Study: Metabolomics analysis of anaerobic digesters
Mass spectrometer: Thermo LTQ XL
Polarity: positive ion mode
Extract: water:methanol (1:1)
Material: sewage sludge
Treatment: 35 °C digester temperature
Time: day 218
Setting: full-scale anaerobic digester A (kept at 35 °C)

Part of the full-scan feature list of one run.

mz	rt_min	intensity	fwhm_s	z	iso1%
95.060	8.42	9.0e3	13	-	-
164.117	8.43	1.5e4	5	-	-
140.001	8.45	1.3e5	33	-	-
231.170	8.45	7.9e4	14	-	-
82.970	8.45	8.3e3	43	-	-
286.123	8.46	1.6e4	5	-	-
489.816	8.46	1.5e4	19	-	-
326.067	8.46	1.4e4	23	-	-
126.127	8.46	8.8e3	9	-	-
178.125	8.48	3.4e4	14	-	-
499.778	8.48	2.6e4	9	2	39
314.280	8.48	2.1e4	7	-	-
268.098	8.48	2.1e4	7	-	-
120.080	8.48	1.4e4	11	-	-
60.057	8.48	1.1e4	13	-	-
475.800	8.48	1.0e4	5	-	-
269.100	8.48	9.4e3	24	-	-
479.276	8.48	9.1e3	27	-	-
286.099	8.48	9.1e3	9	-	-
453.285	8.49	1.4e4	22	-	-
309.098	8.49	9.3e3	39	-	-
98.975	8.49	7.8e3	13	-	-
109.076	8.51	1.7e4	13	-	-
164.107	8.52	4.7e4	10	-	-
114.091	8.52	1.6e4	54	-	-
120.081	8.52	1.1e4	13	-	-
164.079	8.52	1.0e4	41	-	-
64.015	8.54	2.9e5	3	-	-
164.106	8.54	4.1e4	6	-	-
511.326	8.54	2.5e4	22	2	57
475.298	8.54	1.6e4	12	-	-
146.094	8.54	9.1e3	7	-	-
348.289	8.55	1.1e4	9	-	-
158.153	8.55	1.1e4	23	-	-
332.218	8.55	1.1e4	16	-	-
114.892	8.55	7.6e3	8	-	-
164.106	8.58	6.4e4	5	-	-
485.764	8.58	9.3e3	11	-	-
222.004	8.58	8.0e3	10	-	-
411.321	8.58	8.0e3	16	-	-
64.015	8.60	3.6e5	15	-	-
286.107	8.60	2.5e4	11	-	-
143.048	8.60	1.6e4	22	-	-
164.140	8.60	1.2e4	36	-	-
303.031	8.60	1.1e4	21	-	-
532.256	8.60	1.1e4	5	-	-
60.057	8.60	9.9e3	7	-	-
273.030	8.60	9.5e3	30	-	-
96.921	8.60	9.0e3	40	-	-
229.154	8.60	7.9e3	11	-	-
302.207	8.61	1.8e4	19	-	-
533.841	8.61	1.3e4	16	-	-
497.311	8.61	1.2e4	22	-	-
463.302	8.61	1.2e4	14	-	-
533.339	8.66	2.4e4	10	-	-
130.097	8.66	1.9e4	6	-	-
577.367	8.66	1.8e4	5	-	-
326.067	8.66	1.6e4	18	-	-
382.028	8.66	1.2e4	10	-	-
316.223	8.66	1.1e4	18	-	-
155.087	8.66	1.0e4	7	-	-
507.775	8.66	9.1e3	15	-	-
126.021	8.67	6.1e4	16	-	-
330.042	8.67	2.7e4	17	-	-
499.384	8.67	1.7e4	8	-	-
543.804	8.67	1.3e4	13	-	-
109.076	8.67	9.7e3	28	-	-
86.096	8.69	7.1e4	4	-	-
153.090	8.69	2.6e4	21	-	-
129.102	8.70	9.1e3	8	-	-
269.102	8.70	7.6e3	14	-	-
132.099	8.72	2.7e4	7	-	-
325.069	8.72	8.9e3	10	-	-
286.107	8.73	3.0e4	35	-	-
316.985	8.73	1.0e4	22	-	-
288.117	8.75	2.2e4	5	-	-
83.060	8.75	1.4e4	13	-	-
286.120	8.76	3.3e4	17	-	-
268.097	8.76	2.7e4	10	-	-
555.352	8.78	1.9e4	10	2	61
565.818	8.78	1.1e4	21	2	71
398.002	8.78	1.1e4	22	-	-
166.113	8.78	8.4e3	30	-	-
529.788	8.78	7.7e3	5	-	-
64.015	8.79	3.3e5	9	-	-
130.108	8.79	4.7e4	7	-	-
60.055	8.79	2.6e4	6	-	-
519.323	8.82	1.2e4	5	-	-
253.085	8.82	9.4e3	12	-	-
318.202	8.82	7.6e3	16	-	-
217.154	8.84	2.7e4	10	-	-
228.081	8.84	1.0e4	8	-	-
222.054	8.84	9.3e3	12	-	-
155.087	8.84	9.2e3	6	-	-
60.044	8.85	3.2e5	5	-	-
81.987	8.85	2.7e4	16	-	-
153.032	8.85	2.5e4	23	-	-
541.337	8.85	1.1e4	19	-	-
577.366	8.87	1.9e4	9	-	-
237.123	8.87	9.3e3	11	-	-
286.120	8.88	3.1e4	18	-	-
286.105	8.88	2.5e4	8	-	-
132.104	8.88	1.7e4	15	-	-
132.099	8.88	1.5e4	19	-	-
192.039	8.88	7.8e3	13	-	-
286.127	8.90	1.2e4	21	-	-
207.159	8.90	1.2e4	93	-	-
204.995	8.90	8.6e3	14	-	-
164.104	8.91	1.7e4	14	-	-
587.830	8.91	1.4e4	8	-	-
391.284	8.91	1.0e4	27	-	-
133.105	8.93	4.9e4	23	-	-
326.065	8.93	2.9e4	7	-	-
151.096	8.93	1.2e4	8	-	-
158.984	8.93	9.0e3	6	-	-
163.968	8.94	1.1e4	66	-	-
577.867	8.94	8.7e3	23	-	-
309.099	8.96	1.4e4	19	-	-
563.350	8.96	1.2e4	8	-	-
316.985	8.96	8.3e3	8	-	-
132.104	8.97	1.8e4	5	-	-
609.844	8.97	1.6e4	5	2	45
195.043	8.97	8.4e3	13	-	-
60.044	9.00	3.0e5	8	-	-
599.379	9.00	1.7e4	9	-	-
183.047	9.00	1.0e4	9	-	-
233.149	9.02	5.3e4	8	1	12
621.894	9.02	9.6e3	6	-	-
306.264	9.02	9.4e3	14	-	-
573.816	9.02	8.6e3	10	-	-
81.044	9.02	8.0e3	9	-	-
222.005	9.03	2.0e4	39	-	-
60.057	9.03	1.4e4	9	-	-
593.202	9.03	8.2e3	5	-	-
181.028	9.05	1.6e5	77	-	-
182.081	9.05	1.1e5	9	1	8
523.302	9.05	1.1e4	16	-	-
599.881	9.05	8.5e3	7	-	-
164.107	9.06	4.0e4	7	-	-
286.108	9.06	3.0e4	8	-	-
139.050	9.06	2.0e4	16	-	-
286.127	9.06	1.1e4	17	-	-
145.097	9.06	8.3e3	7	-	-
179.035	9.06	7.5e3	21	-	-
162.148	9.08	2.4e4	13	-	-
132.104	9.09	9.2e3	4	-	-
116.081	9.09	8.7e3	6	-	-
81.988	9.11	3.6e4	8	-	-
286.102	9.11	1.7e4	17	-	-
96.921	9.11	1.6e4	37	-	-
621.393	9.11	1.2e4	16	-	-
643.406	9.11	1.0e4	20	-	-
254.157	9.11	1.0e4	48	-	-
60.349	9.11	9.7e3	48	-	-
200.027	9.11	7.8e3	8	-	-
150.058	9.12	7.5e4	11	-	-
240.999	9.12	1.5e4	39	-	-
114.091	9.12	1.4e4	25	-	-
155.087	9.12	1.2e4	20	-	-
411.322	9.12	8.1e3	5	-	-
237.944	9.12	7.6e3	7	-	-
268.097	9.14	3.2e4	4	-	-
104.992	9.14	2.9e4	30	-	-
60.057	9.14	1.9e4	4	-	-
204.995	9.14	8.5e3	8	-	-
114.892	9.14	8.5e3	21	-	-
195.043	9.14	8.1e3	10	-	-
193.143	9.14	7.8e3	49	-	-
165.109	9.15	7.8e4	9	-	-
117.113	9.15	6.8e4	18	-	-
262.981	9.15	1.0e4	13	-	-
140.001	9.17	2.5e5	37	1	4
275.110	9.17	1.0e4	20	-	-
631.857	9.17	1.0e4	17	-	-
197.059	9.17	9.2e3	11	-	-
153.090	9.18	4.1e4	15	-	-
278.955	9.18	1.9e4	22	-	-
112.895	9.18	1.8e4	31	-	-
319.136	9.18	1.8e4	7	-	-
289.112	9.18	1.3e4	18	-	-
653.870	9.18	1.2e4	9	-	-
64.015	9.20	3.4e5	4	1	2
158.996	9.20	8.1e4	49	-	-
81.987	9.20	3.1e4	6	-	-
204.015	9.20	1.3e4	27	-	-
98.975	9.20	1.1e4	26	-	-
150.094	9.20	9.4e3	13	-	-
218.943	9.20	9.0e3	44	-	-
206.046	9.20	8.8e3	14	-	-
335.110	9.21	1.3e4	20	-	-
585.363	9.21	9.3e3	8	-	-
203.139	9.23	5.2e4	9	-	-
199.039	9.23	3.0e4	84	-	-
201.026	9.23	2.9e4	61	-	-
643.907	9.23	8.4e3	10	-	-
256.939	9.24	1.5e4	34	-	-
326.067	9.26	2.6e4	31	-	-
348.053	9.26	1.4e4	30	-	-
182.031	9.26	1.0e4	15	-	-
179.048	9.27	7.3e4	13	-	-
158.012	9.27	2.9e4	32	-	-
297.991	9.27	1.8e4	43	-	-
247.166	9.29	1.1e4	14	-	-
411.321	9.29	1.0e4	7	-	-
455.347	9.30	1.4e4	26	-	-
144.981	9.32	1.1e4	10	-	-
498.365	9.32	1.0e4	11	-	-
665.417	9.32	9.0e3	10	-	-
164.106	9.33	3.9e4	13	-	-
105.042	9.33	1.6e4	32	-	-
104.107	9.33	1.4e4	7	-	-
164.100	9.33	9.7e3	8	-	-
218.033	9.35	3.5e4	49	-	-
553.208	9.35	1.0e4	16	-	-
289.032	9.35	9.0e3	11	-	-
172.152	9.35	8.1e3	13	-	-
60.044	9.36	3.4e5	5	-	-
136.940	9.36	1.4e5	47	-	-
120.966	9.36	9.2e4	37	-	-
178.125	9.36	4.0e4	20	-	-
256.973	9.36	2.1e4	30	-	-
379.136	9.36	1.7e4	10	-	-
189.123	9.36	1.4e4	11	-	-
414.321	9.36	1.4e4	16	-	-
166.113	9.36	1.3e4	10	-	-
309.018	9.36	1.2e4	4	-	-
286.096	9.36	1.2e4	12	-	-
286.183	9.36	9.0e3	19	-	-
151.096	9.36	8.2e3	29	-	-
158.985	9.36	7.8e3	17	-	-
192.141	9.38	9.6e4	34	-	-
287.036	9.38	8.4e4	13	-	-
164.107	9.38	5.3e4	8	-	-
286.120	9.38	4.6e4	15	-	-
180.978	9.38	4.5e4	39	-	-
223.074	9.38	2.3e4	14	-	-
138.938	9.38	1.9e4	26	-	-
324.992	9.38	1.9e4	19	-	-
217.004	9.38	9.1e3	21	-	-
80.993	9.38	8.6e3	34	-	-
419.276	9.38	7.8e3	20	-	-
406.202	9.38	7.6e3	34	-	-
324.076	9.38	7.6e3	7	-	-
304.063	9.39	2.8e4	15	-	-
309.098	9.39	2.4e4	14	-	-
117.113	9.39	2.1e4	13	-	-
316.985	9.39	1.9e4	27	-	-
122.964	9.39	8.6e3	17	-	-
64.015	9.42	3.5e5	7	-	-
196.952	9.42	8.7e4	47	-	-
170.128	9.42	8.7e4	28	-	-
81.987	9.42	3.7e4	13	-	-
338.967	9.42	9.1e3	32	-	-
423.162	9.44	1.6e4	17	-	-
286.107	9.45	4.2e4	8	-	-
364.284	9.45	3.3e4	9	-	-
288.118	9.45	2.4e4	5	-	-
294.929	9.45	1.3e4	15	-	-
256.964	9.45	1.3e4	46	-	-
184.045	9.45	1.2e4	4	-	-
285.974	9.45	1.0e4	47	-	-
219.017	9.47	7.5e4	52	1	10
146.099	9.47	1.1e4	18	-	-
286.095	9.47	1.0e4	5	-	-
315.031	9.47	9.0e3	16	-	-
306.263	9.48	8.8e3	12	-	-
384.082	9.50	2.7e4	46	-	-
204.141	9.50	2.2e4	55	-	-
286.097	9.50	1.6e4	20	-	-
382.028	9.50	1.1e4	19	-	-
286.044	9.50	8.5e3	11	-	-
130.159	9.51	1.7e5	46	1	7
430.302	9.51	3.8e4	9	1	18
81.987	9.51	3.2e4	23	-	-
260.044	9.51	1.7e4	19	-	-
105.042	9.51	1.7e4	29	-	-
398.002	9.51	1.3e4	21	-	-
114.091	9.51	1.3e4	17	-	-
146.165	9.51	1.1e4	9	-	-
163.968	9.51	8.4e3	11	-	-
324.062	9.52	1.3e4	22	-	-
164.079	9.52	1.2e4	35	-	-
394.230	9.52	8.6e3	13	-	-
274.176	9.52	7.5e3	11	-	-
165.109	9.54	1.8e5	18	-	-
219.134	9.54	2.8e4	18	-	-
479.276	9.54	1.4e4	10	-	-
166.086	9.54	1.1e4	15	-	-
354.941	9.54	9.5e3	34	-	-
60.044	9.55	3.6e5	11	-	-
88.075	9.55	1.5e5	62	1	4
192.141	9.55	8.1e4	21	-	-
145.108	9.55	4.6e4	7	-	-
203.139	9.55	4.0e4	14	-	-
288.117	9.55	2.7e4	16	-	-
164.116	9.55	2.6e4	12	-	-
286.125	9.55	2.0e4	14	-	-
220.074	9.55	9.6e3	13	-	-
212.086	9.57	2.3e4	37	-	-
269.099	9.57	1.6e4	10	-	-
164.113	9.58	4.2e4	6	-	-
309.098	9.58	2.4e4	13	-	-
101.071	9.60	5.7e4	33	-	-
435.250	9.60	1.2e4	32	-	-
391.284	9.60	1.1e4	26	-	-
327.028	9.60	9.0e3	5	-	-
262.981	9.60	8.5e3	6	-	-
268.095	9.61	4.1e4	5	-	-
72.080	9.61	3.3e4	14	-	-
104.107	9.61	1.0e4	22	-	-
220.133	9.61	8.9e3	5	-	-
305.047	9.63	1.3e5	13	-	-
322.073	9.63	6.4e4	17	-	-
326.067	9.63	4.7e4	24	-	-
144.982	9.63	1.1e4	14	-	-
254.157	9.63	8.6e3	20	-	-
165.109	9.64	1.9e5	6	-	-
274.274	9.64	1.1e4	30	-	-
74.096	9.66	1.9e5	42	-	-
316.063	9.66	3.0e4	11	-	-
164.140	9.66	1.2e4	27	-	-
406.202	9.66	1.1e4	8	-	-
270.094	9.66	1.1e4	12	-	-
332.058	9.67	3.6e5	13	1	6
165.109	9.69	2.5e5	9	-	-
349.084	9.69	4.2e4	13	-	-
307.043	9.69	1.1e4	14	-	-
553.207	9.69	1.0e4	13	-	-
354.039	9.70	1.7e4	16	-	-
164.107	9.72	5.8e4	4	-	-
286.107	9.72	4.2e4	27	-	-
370.014	9.72	3.6e4	10	-	-
158.012	9.72	2.9e4	8	-	-
310.091	9.72	1.9e4	34	-	-
241.049	9.72	1.8e4	8	-	-
289.113	9.72	1.8e4	35	-	-
324.076	9.72	1.6e4	15	-	-
306.050	9.72	1.3e4	17	-	-
314.047	9.72	8.3e3	14	-	-
286.135	9.72	8.1e3	8	-	-
79.990	9.72	7.9e3	5	-	-
308.095	9.73	3.5e5	34	-	-
325.073	9.73	7.8e4	38	-	-
343.003	9.73	1.9e4	19	-	-
305.087	9.73	1.4e4	11	-	-
199.180	9.73	1.1e4	11	-	-
207.159	9.73	1.1e4	13	-	-
214.084	9.73	9.7e3	31	-	-
324.060	9.73	8.7e3	7	-	-
224.070	9.75	5.5e4	13	-	-
189.123	9.75	3.0e4	8	-	-
119.089	9.75	1.6e4	15	-	-
455.348	9.75	1.0e4	5	-	-
156.042	9.75	9.1e3	7	-	-
86.096	9.75	8.4e3	14	-	-
288.121	9.76	1.3e4	6	-	-
260.160	9.76	1.3e4	18	-	-
80.993	9.76	1.2e4	19	-	-
620.398	9.76	1.2e4	5	-	-
364.091	9.78	3.2e4	20	-	-
309.098	9.78	2.3e4	9	-	-
286.128	9.78	2.0e4	9	-	-
222.152	9.78	1.0e4	33	-	-
164.106	9.79	6.6e4	10	-	-
178.125	9.79	3.8e4	27	-	-
197.059	9.79	3.3e4	9	-	-
286.123	9.79	3.0e4	6	-	-
247.057	9.79	3.0e4	4	-	-
164.103	9.79	2.4e4	13	-	-
593.201	9.79	2.0e4	6	-	-
286.098	9.79	1.7e4	20	-	-
77.071	9.79	7.7e3	4	-	-
609.175	9.81	3.5e4	13	-	-
81.988	9.81	2.3e4	4	-	-
656.472	9.81	1.3e4	5	-	-
449.216	9.82	1.2e5	4	-	-
263.178	9.82	1.0e5	4	-	-
281.189	9.82	6.5e4	4	-	-
330.151	9.84	3.7e4	7	-	-
571.219	9.84	1.5e4	7	-	-
326.053	9.84	1.2e4	6	-	-
268.098	9.85	5.3e4	8	-	-
382.041	9.85	2.0e4	35	-	-
124.095	9.85	1.3e4	38	-	-
269.106	9.85	9.8e3	8	-	-
115.086	9.87	1.2e4	4	-	-
158.985	9.87	1.1e4	21	-	-
146.099	9.87	9.6e3	11	-	-
288.117	9.88	3.5e4	13	-	-
391.284	9.88	9.3e3	13	-	-
193.144	9.88	8.5e3	14	-	-
164.123	9.88	8.1e3	7	-	-
303.059	9.90	2.1e5	8	1	32
303.074	9.90	2.1e5	17	-	-
303.076	9.90	1.4e5	17	-	-
303.057	9.90	1.0e5	9	-	-
303.045	9.90	3.1e4	17	-	-
458.347	9.90	1.9e4	9	-	-
605.127	9.91	3.5e5	12	1	17
321.090	9.91	3.7e4	13	-	-
